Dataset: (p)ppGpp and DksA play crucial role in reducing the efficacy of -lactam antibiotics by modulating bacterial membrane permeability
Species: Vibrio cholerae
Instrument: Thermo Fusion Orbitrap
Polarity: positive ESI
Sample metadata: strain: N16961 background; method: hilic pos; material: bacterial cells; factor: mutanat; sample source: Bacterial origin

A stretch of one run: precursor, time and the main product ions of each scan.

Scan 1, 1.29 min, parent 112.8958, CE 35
112.896, 100 | 92.920, 73 | 58.771, 61 | 98.366, 59

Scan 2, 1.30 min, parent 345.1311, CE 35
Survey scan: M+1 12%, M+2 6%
59.061, 100 | 345.132, 92 | 112.896, 82 | 68.978, 24 | 116.147, 23 | 65.012, 21 | 61.931, 21 | 61.949, 20 | 91.101, 19

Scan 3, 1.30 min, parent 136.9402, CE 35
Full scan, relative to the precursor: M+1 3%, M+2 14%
81.070, 100 | 76.130, 90 | 65.564, 82 | 70.682, 73 | 70.400, 66 | 58.430, 64 | 64.951, 62

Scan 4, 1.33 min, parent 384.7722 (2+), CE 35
102.092, 100 | 384.774, 67 | 59.061, 35 | 568.852, 28 | 347.934, 28 | 305.713, 27 | 617.200, 25 | 53.980, 24 | 84.453, 23 | 61.460, 23 | 124.789, 23 | 59.630, 23 | 134.934, 23 | 109.249, 23

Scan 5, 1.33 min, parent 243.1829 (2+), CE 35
102.092, 100 | 243.184, 37 | 302.197, 32 | 123.117, 28 | 81.070, 18 | 62.060, 12 | 84.081, 10 | 424.307, 5 | 103.095, 5 | 303.201, 4 | 128.108, 4

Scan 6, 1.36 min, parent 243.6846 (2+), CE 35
102.092, 100 | 302.197, 31 | 123.117, 27 | 81.070, 18 | 62.060, 14 | 84.081, 11 | 243.686, 11 | 103.095, 6 | 424.308, 6 | 303.201, 6 | 226.181, 4 | 128.108, 4 | 95.086, 4

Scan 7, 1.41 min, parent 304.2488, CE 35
91.055, 100 | 212.238, 30 | 58.066, 29

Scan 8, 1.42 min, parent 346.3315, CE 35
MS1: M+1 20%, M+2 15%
346.331, 100 | 284.296, 41 | 102.092, 34 | 91.055, 20 | 88.076, 15 | 70.065, 10 | 58.065, 10 | 112.896, 10 | 57.070, 5 | 254.285, 5 | 328.322, 4 | 211.243, 3 | 65.970, 3

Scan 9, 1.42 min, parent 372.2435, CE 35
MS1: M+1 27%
372.245, 100 | 269.269, 13 | 356.213, 13 | 112.896, 7 | 268.265, 6 | 121.862, 3 | 163.814, 3 | 97.958, 2

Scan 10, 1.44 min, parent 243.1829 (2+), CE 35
102.092, 100 | 243.184, 39 | 302.197, 32 | 123.118, 22 | 81.070, 20 | 62.060, 15 | 84.081, 13 | 103.095, 5 | 424.307, 5 | 303.200, 5 | 94.930, 5 | 128.108, 5 | 168.223, 4 | 177.040, 4

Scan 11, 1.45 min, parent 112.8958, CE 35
112.896, 100 | 79.497, 33 | 76.614, 30 | 95.439, 29 | 83.520, 29

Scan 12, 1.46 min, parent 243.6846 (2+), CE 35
102.092, 100 | 302.197, 30 | 123.117, 27 | 243.685, 21 | 81.070, 20 | 62.060, 16 | 173.546, 14 | 84.081, 11 | 150.009, 11 | 85.065, 11 | 424.307, 11 | 149.990, 11 | 180.370, 10 | 303.202, 10

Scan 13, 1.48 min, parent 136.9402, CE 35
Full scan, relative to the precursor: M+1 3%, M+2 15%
81.070, 100 | 64.937, 70 | 65.014, 66

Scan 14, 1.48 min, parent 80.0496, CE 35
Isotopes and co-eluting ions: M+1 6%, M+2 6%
80.050, 100 | 53.039, 10

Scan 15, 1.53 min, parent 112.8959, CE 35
112.896, 100 | 58.373, 22 | 66.648, 22 | 64.768, 21 | 79.932, 21

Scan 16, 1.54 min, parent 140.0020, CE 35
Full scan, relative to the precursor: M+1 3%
69.034, 100 | 65.004, 66 | 53.982, 62 | 63.953, 61 | 81.872, 60 | 66.058, 58 | 71.992, 52 | 62.934, 52 | 55.892, 50

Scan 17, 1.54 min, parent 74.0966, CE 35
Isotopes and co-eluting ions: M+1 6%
74.097, 100 | 59.280, 8

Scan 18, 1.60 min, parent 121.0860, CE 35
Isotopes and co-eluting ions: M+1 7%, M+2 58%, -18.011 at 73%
80.050, 100 | 67.149, 80 | 53.554, 80 | 104.600, 78 | 64.454, 75 | 71.195, 74 | 79.022, 71 | 63.615, 69 | 57.209, 68 | 74.126, 66

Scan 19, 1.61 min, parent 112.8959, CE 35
112.896, 100 | 100.858, 29 | 96.976, 27

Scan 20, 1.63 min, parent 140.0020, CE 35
69.034, 100 | 67.130, 94 | 50.946, 93 | 76.153, 93 | 106.179, 90 | 83.311, 84 | 53.438, 82 | 78.557, 82

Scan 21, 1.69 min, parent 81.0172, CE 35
81.017, 100 | 65.994, 95 | 63.007, 24 | 53.039, 21 | 66.002, 12

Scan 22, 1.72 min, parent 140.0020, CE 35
69.034, 100 | 52.736, 90 | 114.316, 81 | 112.265, 78 | 92.613, 76 | 73.384, 73 | 79.347, 71 | 76.072, 65

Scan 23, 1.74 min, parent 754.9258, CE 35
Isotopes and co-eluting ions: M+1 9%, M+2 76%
129.923, 100 | 112.896, 73 | 326.907, 66 | 379.911, 61 | 220.900, 59 | 218.903, 52 | 381.908, 47 | 328.904, 45 | 131.920, 37 | 114.894, 26 | 324.910, 24 | 273.904, 22 | 271.906, 14 | 377.913, 14

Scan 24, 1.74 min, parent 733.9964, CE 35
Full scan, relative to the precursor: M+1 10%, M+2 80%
108.994, 100 | 305.978, 71 | 91.967, 66 | 358.981, 55 | 360.978, 49 | 199.971, 43 | 307.975, 42 | 197.974, 35 | 110.991, 35 | 303.980, 29 | 252.974, 18 | 93.964, 16 | 356.984, 16 | 126.020, 13

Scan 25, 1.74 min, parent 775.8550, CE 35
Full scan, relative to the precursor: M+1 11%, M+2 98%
241.829, 100 | 188.826, 93 | 186.829, 90 | 402.837, 60 | 239.832, 58 | 347.836, 53 | 400.840, 53 | 294.833, 33 | 243.827, 29 | 349.833, 20 | 345.840, 17 | 190.823, 16 | 112.896, 13 | 292.836, 13

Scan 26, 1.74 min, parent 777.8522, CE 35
241.830, 100 | 188.827, 90 | 349.835, 65 | 186.829, 65 | 239.832, 55 | 402.837, 49 | 243.827, 49 | 347.836, 40 | 294.833, 37 | 400.840, 28 | 190.824, 24 | 404.835, 23 | 603.201, 18 | 241.146, 17

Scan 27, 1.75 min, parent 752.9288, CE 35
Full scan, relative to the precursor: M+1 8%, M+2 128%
129.923, 100 | 379.910, 70 | 326.907, 59 | 112.896, 56 | 218.903, 51 | 324.909, 45 | 220.900, 33 | 381.908, 30 | 377.913, 29 | 271.907, 21 | 328.905, 20 | 114.894, 17 | 131.920, 16 | 273.903, 16

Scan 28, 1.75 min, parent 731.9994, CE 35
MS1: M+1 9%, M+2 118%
108.993, 100 | 305.978, 64 | 358.981, 59 | 91.967, 53 | 303.981, 42 | 197.974, 38 | 199.971, 28 | 356.984, 28 | 360.978, 20 | 110.991, 18 | 252.974, 16 | 250.977, 16 | 307.975, 15 | 93.964, 11

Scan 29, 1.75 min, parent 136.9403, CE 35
60.638, 100 | 114.562, 98 | 98.578, 96 | 56.847, 91 | 73.481, 87 | 78.701, 85 | 50.931, 78

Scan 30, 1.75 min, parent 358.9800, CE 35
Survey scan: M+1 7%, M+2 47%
116.053, 100 | 88.022, 55 | 358.981, 55 | 229.973, 15 | 91.967, 13 | 59.991, 12 | 266.865, 8 | 205.834, 8 | 254.866, 7 | 99.011, 7

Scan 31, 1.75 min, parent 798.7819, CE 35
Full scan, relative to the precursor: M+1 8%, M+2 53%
262.759, 100 | 264.756, 41 | 260.762, 38 | 423.768, 29 | 370.762, 23 | 368.765, 21 | 149.992, 19 | 315.763, 17 | 150.000, 16 | 425.766, 16 | 149.975, 16 | 149.968, 15 | 52.076, 14 | 138.145, 14

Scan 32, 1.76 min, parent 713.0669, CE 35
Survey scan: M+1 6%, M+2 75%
285.048, 100 | 179.041, 70 | 177.044, 58 | 287.045, 56 | 88.064, 44 | 338.052, 35 | 283.051, 34 | 340.049, 24 | 71.037, 15 | 181.038, 14 | 90.061, 12 | 232.045, 11 | 336.055, 10 | 289.042, 9

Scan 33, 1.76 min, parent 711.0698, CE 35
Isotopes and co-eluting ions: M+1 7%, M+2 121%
285.048, 100 | 177.044, 77 | 283.051, 72 | 179.041, 54 | 88.064, 47 | 338.052, 40 | 287.046, 24 | 336.054, 20 | 71.037, 17 | 340.049, 14 | 232.045, 12 | 230.048, 11 | 90.061, 10 | 391.054, 7

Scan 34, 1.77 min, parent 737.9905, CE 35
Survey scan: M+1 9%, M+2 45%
108.994, 100 | 307.975, 77 | 91.967, 63 | 360.978, 53 | 110.991, 53 | 362.975, 48 | 199.971, 44 | 93.964, 42 | 305.978, 40 | 309.972, 36 | 201.968, 31 | 358.981, 22 | 197.973, 19 | 364.973, 18

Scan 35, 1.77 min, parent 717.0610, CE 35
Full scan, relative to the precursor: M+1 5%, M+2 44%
287.045, 100 | 179.041, 76 | 285.048, 58 | 289.042, 47 | 88.064, 40 | 181.038, 40 | 340.049, 34 | 177.044, 31 | 90.061, 24 | 342.046, 20 | 234.042, 11 | 338.052, 11 | 71.037, 11 | 232.045, 10

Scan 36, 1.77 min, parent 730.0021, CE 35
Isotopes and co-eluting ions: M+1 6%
108.993, 100 | 91.967, 76 | 303.980, 65 | 305.978, 52 | 356.984, 52 | 197.974, 51 | 358.981, 47 | 199.971, 24 | 250.977, 22 | 252.974, 8 | 110.991, 7 | 93.964, 7 | 55.990, 7 | 109.978, 4

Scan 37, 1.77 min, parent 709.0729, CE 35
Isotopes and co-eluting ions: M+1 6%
283.051, 100 | 177.044, 85 | 285.048, 62 | 88.064, 39 | 336.055, 32 | 338.052, 25 | 179.041, 25 | 71.038, 16 | 230.047, 13 | 194.071, 5 | 232.044, 4

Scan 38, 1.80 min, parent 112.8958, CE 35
84.484, 100 | 52.641, 96 | 93.086, 95 | 78.320, 88 | 80.560, 87 | 69.706, 81 | 91.149, 77

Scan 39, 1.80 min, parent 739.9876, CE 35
108.993, 100 | 307.974, 93 | 309.972, 92 | 362.975, 68 | 110.991, 67 | 91.967, 54 | 360.977, 53 | 201.968, 49 | 93.964, 46 | 364.972, 44 | 199.971, 34 | 311.968, 23 | 128.017, 16 | 305.978, 15

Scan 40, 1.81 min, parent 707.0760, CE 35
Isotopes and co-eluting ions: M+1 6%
283.051, 100 | 177.044, 61 | 336.055, 40 | 88.064, 25 | 230.047, 12 | 71.037, 10 | 389.058, 5 | 149.993, 5 | 194.071, 5

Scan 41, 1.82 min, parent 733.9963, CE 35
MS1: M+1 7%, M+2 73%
108.993, 100 | 305.978, 76 | 91.967, 65 | 358.981, 56 | 360.978, 52 | 199.971, 49 | 307.975, 48 | 197.973, 37 | 110.991, 35 | 303.980, 26 | 93.964, 18 | 252.974, 17 | 356.984, 17 | 201.968, 12

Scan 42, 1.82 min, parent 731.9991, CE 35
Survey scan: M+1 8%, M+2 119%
108.993, 100 | 305.978, 72 | 91.967, 64 | 358.981, 56 | 303.981, 47 | 197.974, 46 | 199.971, 28 | 356.984, 28 | 360.978, 23 | 307.975, 21 | 110.991, 20 | 252.974, 14 | 93.964, 12 | 250.977, 11

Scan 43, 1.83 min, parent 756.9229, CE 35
129.923, 100 | 220.900, 75 | 381.908, 64 | 112.896, 62 | 326.907, 54 | 328.904, 54 | 131.920, 46 | 379.909, 40 | 383.905, 34 | 114.893, 28 | 222.897, 27 | 218.903, 25 | 275.901, 24 | 330.902, 20

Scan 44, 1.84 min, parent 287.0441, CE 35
117.398, 100 | 57.795, 93 | 63.798, 93 | 113.688, 92 | 57.430, 88 | 227.488, 86 | 103.195, 83 | 62.625, 82 | 193.939, 82 | 110.246, 79 | 61.946, 78 | 50.632, 76

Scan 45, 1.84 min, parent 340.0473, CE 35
166.073, 100 | 114.893, 77 | 322.250, 64 | 277.266, 63 | 79.042, 62 | 252.809, 61 | 134.829, 58 | 309.984, 58 | 331.029, 54

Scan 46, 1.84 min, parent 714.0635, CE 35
285.048, 100 | 179.041, 80 | 287.045, 75 | 177.044, 68 | 88.064, 53 | 340.048, 47 | 338.052, 46 | 283.051, 40 | 181.038, 25 | 286.043, 22 | 71.037, 21 | 90.061, 18 | 288.042, 15 | 339.050, 15

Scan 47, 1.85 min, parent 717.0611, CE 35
287.045, 100 | 179.041, 75 | 285.048, 61 | 289.042, 51 | 88.064, 39 | 181.038, 39 | 340.049, 35 | 177.044, 29 | 90.061, 28 | 342.046, 27 | 338.052, 15 | 71.037, 13 | 283.051, 10 | 232.045, 9

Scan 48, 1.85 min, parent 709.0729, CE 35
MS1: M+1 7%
283.051, 100 | 177.044, 84 | 285.048, 63 | 88.064, 40 | 338.052, 31 | 336.054, 30 | 179.041, 25 | 71.037, 14 | 230.048, 12 | 232.045, 5 | 105.091, 5 | 391.056, 4 | 194.070, 4

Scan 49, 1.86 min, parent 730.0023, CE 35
108.993, 100 | 303.981, 73 | 91.967, 68 | 197.973, 54 | 358.981, 52 | 356.984, 49 | 305.978, 45 | 250.977, 23 | 199.970, 17 | 126.020, 13 | 110.991, 9 | 252.974, 5 | 109.977, 5 | 55.990, 5

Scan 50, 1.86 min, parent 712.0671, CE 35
285.048, 100 | 177.044, 68 | 179.041, 55 | 283.051, 54 | 338.052, 52 | 88.064, 43 | 287.045, 36 | 340.048, 28 | 336.054, 21 | 71.037, 14 | 90.061, 12 | 286.044, 12 | 181.038, 12 | 339.050, 10

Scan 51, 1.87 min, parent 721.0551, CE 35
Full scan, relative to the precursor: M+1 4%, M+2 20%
289.042, 100 | 287.045, 87 | 179.041, 84 | 181.038, 83 | 342.045, 49 | 88.064, 44 | 291.040, 43 | 90.061, 42 | 344.043, 28 | 340.048, 25 | 183.035, 24 | 285.048, 23 | 177.044, 20 | 358.981, 15

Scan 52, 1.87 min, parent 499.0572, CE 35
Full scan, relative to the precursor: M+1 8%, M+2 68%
88.064, 100 | 179.041, 74 | 177.044, 56 | 71.037, 32 | 90.061, 24 | 285.048, 17 | 149.982, 17 | 149.975, 16 | 149.968, 15 | 306.974, 13 | 68.008, 13 | 239.830, 12 | 118.902, 12 | 53.975, 12

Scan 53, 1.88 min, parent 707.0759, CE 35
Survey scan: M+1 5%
283.051, 100 | 177.044, 60 | 336.055, 36 | 88.064, 24 | 230.048, 9 | 71.038, 8 | 389.058, 4

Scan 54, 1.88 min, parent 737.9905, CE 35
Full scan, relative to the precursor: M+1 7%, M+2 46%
108.993, 100 | 307.975, 82 | 110.991, 65 | 360.978, 65 | 199.971, 58 | 91.967, 58 | 362.976, 54 | 305.978, 47 | 309.972, 47 | 93.964, 34 | 201.968, 32 | 364.972, 23 | 358.982, 21 | 197.973, 19

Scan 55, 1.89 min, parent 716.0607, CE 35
287.045, 100 | 285.048, 77 | 179.041, 70 | 340.049, 47 | 88.064, 43 | 177.044, 42 | 181.038, 35 | 289.042, 34 | 338.051, 28 | 90.061, 26 | 342.047, 22 | 288.041, 18 | 71.037, 17 | 283.051, 17

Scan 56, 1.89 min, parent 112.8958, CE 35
56.686, 100 | 63.081, 98 | 112.896, 85 | 98.387, 84 | 101.675, 83 | 68.401, 79 | 81.254, 77

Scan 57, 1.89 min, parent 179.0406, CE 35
120.975, 100 | 123.993, 88 | 77.105, 84 | 65.042, 79 | 114.003, 76

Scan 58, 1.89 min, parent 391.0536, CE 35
149.024, 100 | 88.064, 56 | 57.070, 29 | 68.897, 27 | 287.200, 25 | 226.283, 24 | 237.944, 23 | 244.115, 22

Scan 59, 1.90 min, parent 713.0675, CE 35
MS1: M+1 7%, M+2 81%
179.041, 100 | 177.044, 86 | 338.052, 31 | 285.048, 27 | 340.049, 24 | 181.038, 24 | 287.045, 15 | 283.051, 10 | 336.055, 8 | 342.046, 5

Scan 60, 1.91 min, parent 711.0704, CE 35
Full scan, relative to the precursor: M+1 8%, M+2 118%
285.048, 100 | 177.044, 75 | 283.051, 70 | 179.041, 51 | 338.052, 40 | 88.064, 38 | 287.045, 26 | 336.055, 20 | 71.037, 16 | 340.049, 16 | 232.045, 9 | 230.048, 9 | 90.061, 8 | 391.055, 5

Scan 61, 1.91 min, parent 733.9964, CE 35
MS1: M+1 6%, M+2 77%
108.993, 100 | 305.978, 69 | 91.967, 60 | 358.981, 52 | 360.978, 44 | 199.971, 42 | 307.975, 38 | 110.991, 33 | 197.974, 33 | 303.981, 27 | 93.964, 18 | 252.974, 17 | 356.984, 13 | 250.977, 10

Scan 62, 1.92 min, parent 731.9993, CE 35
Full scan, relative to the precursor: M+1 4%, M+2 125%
108.993, 100 | 305.978, 73 | 91.967, 65 | 358.981, 58 | 197.974, 47 | 303.980, 42 | 199.971, 30 | 356.984, 28 | 360.978, 23 | 307.974, 20 | 110.991, 20 | 252.974, 14 | 250.977, 13 | 93.964, 10

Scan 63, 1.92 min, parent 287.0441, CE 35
215.315, 100 | 95.017, 96 | 68.389, 94 | 54.788, 88 | 61.817, 85 | 131.534, 82 | 74.615, 81 | 71.018, 80

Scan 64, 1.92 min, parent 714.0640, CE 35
285.048, 100 | 179.041, 76 | 177.044, 67 | 287.045, 65 | 340.049, 40 | 338.051, 38 | 283.051, 37 | 88.064, 33 | 181.038, 22 | 286.044, 20 | 71.037, 18 | 339.049, 14 | 288.041, 14 | 90.061, 11

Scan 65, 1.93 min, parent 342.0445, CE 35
288.434, 100 | 50.607, 96 | 87.200, 95 | 54.432, 89 | 226.742, 88 | 111.983, 86 | 258.419, 84 | 67.331, 81 | 147.575, 78 | 172.443, 77 | 118.884, 72

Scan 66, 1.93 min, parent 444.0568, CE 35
88.064, 100 | 177.044, 35 | 71.037, 34 | 318.722, 18 | 368.900, 16 | 179.041, 16 | 352.381, 13

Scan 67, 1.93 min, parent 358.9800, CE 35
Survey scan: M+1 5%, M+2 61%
116.053, 100 | 358.981, 71 | 88.022, 62 | 229.974, 15 | 149.993, 15 | 91.967, 15 | 150.000, 13 | 150.007, 12 | 158.816, 11 | 59.991, 10 | 253.149, 10 | 62.025, 10 | 307.015, 10

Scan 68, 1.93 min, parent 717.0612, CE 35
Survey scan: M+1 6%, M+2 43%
179.041, 100 | 181.038, 61 | 177.044, 43 | 340.049, 27 | 287.045, 26 | 342.046, 22 | 285.048, 16 | 289.042, 14 | 338.051, 11 | 183.035, 7 | 344.042, 5

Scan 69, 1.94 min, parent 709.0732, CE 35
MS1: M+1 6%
283.051, 100 | 177.044, 80 | 285.048, 60 | 88.064, 37 | 336.055, 30 | 338.051, 27 | 179.041, 24 | 71.037, 14 | 230.048, 12 | 232.045, 6 | 194.071, 4 | 391.055, 4

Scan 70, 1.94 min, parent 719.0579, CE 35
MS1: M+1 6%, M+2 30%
287.045, 100 | 289.042, 85 | 179.041, 62 | 181.038, 54 | 285.048, 42 | 88.064, 36 | 342.046, 34 | 90.061, 29 | 340.049, 27 | 291.039, 21 | 177.044, 17 | 344.043, 16 | 183.035, 13 | 71.037, 10

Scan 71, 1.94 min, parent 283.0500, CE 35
192.127, 100 | 134.096, 96 | 225.019, 95 | 111.954, 82 | 216.094, 79 | 105.917, 78 | 106.116, 77

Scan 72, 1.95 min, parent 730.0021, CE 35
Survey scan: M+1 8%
108.994, 100 | 303.981, 71 | 91.967, 57 | 197.974, 54 | 358.981, 48 | 305.978, 48 | 356.984, 46 | 199.971, 18 | 250.977, 17 | 126.020, 11 | 252.974, 10 | 110.991, 8 | 55.990, 5 | 93.964, 4

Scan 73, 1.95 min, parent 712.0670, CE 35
285.048, 100 | 177.044, 71 | 179.041, 59 | 283.051, 53 | 88.064, 50 | 338.052, 50 | 287.045, 36 | 340.049, 25 | 336.055, 23 | 71.038, 18 | 339.049, 17 | 286.043, 11 | 90.061, 11 | 181.038, 10

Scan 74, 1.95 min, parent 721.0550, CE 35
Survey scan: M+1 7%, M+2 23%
289.042, 100 | 287.045, 78 | 181.038, 70 | 179.041, 64 | 291.039, 40 | 342.045, 34 | 90.061, 27 | 88.064, 25 | 344.043, 23 | 183.035, 20 | 285.048, 18 | 177.044, 17 | 358.981, 12 | 340.049, 11

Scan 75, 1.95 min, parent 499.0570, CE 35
88.064, 100 | 179.042, 92 | 177.044, 67 | 90.061, 33 | 71.037, 25 | 285.048, 19 | 361.148, 13 | 473.142, 12 | 420.366, 12 | 444.418, 11

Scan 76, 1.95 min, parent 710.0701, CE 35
283.051, 100 | 177.044, 94 | 285.048, 91 | 88.064, 51 | 179.041, 44 | 338.052, 43 | 336.055, 31 | 284.047, 16 | 287.046, 15 | 71.037, 14 | 230.048, 11 | 337.052, 10 | 391.055, 10 | 286.045, 9

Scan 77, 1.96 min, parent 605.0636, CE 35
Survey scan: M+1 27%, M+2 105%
285.048, 100 | 179.041, 67 | 177.044, 58 | 283.052, 52 | 88.064, 51 | 338.052, 48 | 287.045, 31 | 336.056, 16 | 340.048, 15 | 71.037, 14 | 291.337, 12 | 578.685, 11 | 76.953, 11 | 111.131, 11

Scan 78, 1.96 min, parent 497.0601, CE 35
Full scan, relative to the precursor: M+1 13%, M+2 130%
88.064, 100 | 177.044, 80 | 179.041, 33 | 71.037, 32 | 170.035, 11

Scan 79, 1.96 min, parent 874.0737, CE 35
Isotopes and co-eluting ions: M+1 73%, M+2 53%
340.049, 100 | 285.048, 94 | 338.052, 88 | 287.045, 66 | 179.041, 65 | 393.053, 59 | 283.051, 52 | 177.044, 51 | 391.054, 39 | 336.054, 36 | 342.046, 33 | 446.055, 31 | 88.064, 28 | 473.555, 26

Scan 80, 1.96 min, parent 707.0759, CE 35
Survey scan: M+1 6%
177.044, 100 | 336.055, 32 | 283.051, 29

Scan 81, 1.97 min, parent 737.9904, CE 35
108.993, 100 | 307.975, 68 | 110.991, 62 | 91.967, 55 | 360.978, 54 | 199.971, 49 | 362.975, 45 | 305.978, 45 | 309.972, 38 | 201.968, 33 | 93.964, 29 | 358.981, 20 | 254.971, 16 | 197.973, 14

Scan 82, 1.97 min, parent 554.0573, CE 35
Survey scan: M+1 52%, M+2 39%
179.042, 100 | 285.048, 99 | 287.045, 89 | 177.044, 71 | 88.064, 48 | 340.049, 43 | 71.037, 32 | 338.052, 31 | 289.042, 29 | 181.038, 29 | 283.051, 28 | 393.051, 18 | 90.061, 13 | 540.042, 13

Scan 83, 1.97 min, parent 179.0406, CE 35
95.983, 100 | 81.018, 99 | 65.083, 90

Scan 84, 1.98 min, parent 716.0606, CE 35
287.045, 100 | 285.048, 89 | 179.041, 85 | 340.049, 55 | 88.064, 54 | 177.044, 48 | 181.038, 45 | 289.042, 32 | 342.045, 29 | 338.051, 27 | 90.061, 24 | 286.044, 23 | 283.051, 20 | 71.037, 18

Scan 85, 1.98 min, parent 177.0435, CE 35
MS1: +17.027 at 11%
144.187, 100 | 112.829, 96 | 54.597, 89 | 59.611, 87 | 54.835, 86 | 78.367, 85 | 82.088, 82 | 52.722, 81 | 112.006, 81

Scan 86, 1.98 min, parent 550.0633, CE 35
177.044, 100 | 283.051, 88 | 285.049, 85 | 88.064, 81 | 336.054, 51 | 179.041, 49 | 71.037, 35 | 338.052, 29 | 230.047, 24 | 284.928, 15 | 272.989, 14 | 509.708, 14 | 251.848, 14 | 121.094, 13

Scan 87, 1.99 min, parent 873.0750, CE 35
338.051, 100 | 177.044, 74 | 285.049, 70 | 391.055, 60 | 446.055, 56 | 340.048, 53 | 179.041, 50 | 393.052, 47 | 444.059, 45 | 283.051, 40 | 472.556, 38 | 392.054, 36 | 287.046, 34 | 339.050, 32

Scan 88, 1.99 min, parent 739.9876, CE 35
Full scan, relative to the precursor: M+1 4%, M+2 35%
108.993, 100 | 110.990, 93 | 307.975, 90 | 309.972, 89 | 362.975, 86 | 201.968, 70 | 360.978, 67 | 93.964, 58 | 91.967, 58 | 199.970, 57 | 364.973, 35 | 254.971, 25 | 311.969, 25 | 285.048, 22

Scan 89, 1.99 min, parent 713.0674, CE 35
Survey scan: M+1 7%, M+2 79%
179.041, 100 | 177.044, 87 | 338.052, 32 | 340.049, 25 | 285.048, 25 | 181.038, 22 | 287.045, 14 | 283.051, 11 | 336.055, 9 | 342.046, 5

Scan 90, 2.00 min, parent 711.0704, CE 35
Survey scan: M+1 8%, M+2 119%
285.048, 100 | 177.044, 73 | 283.051, 72 | 179.041, 50 | 338.052, 40 | 88.064, 36 | 287.045, 24 | 336.055, 20 | 71.038, 17 | 340.049, 14 | 230.048, 10 | 232.045, 9 | 90.061, 7 | 181.039, 5

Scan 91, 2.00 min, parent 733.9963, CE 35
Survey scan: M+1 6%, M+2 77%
108.993, 100 | 305.978, 70 | 91.967, 60 | 358.981, 47 | 360.978, 46 | 199.971, 43 | 307.975, 43 | 197.974, 36 | 110.991, 31 | 303.981, 30 | 93.964, 17 | 252.974, 16 | 356.984, 16 | 250.977, 11
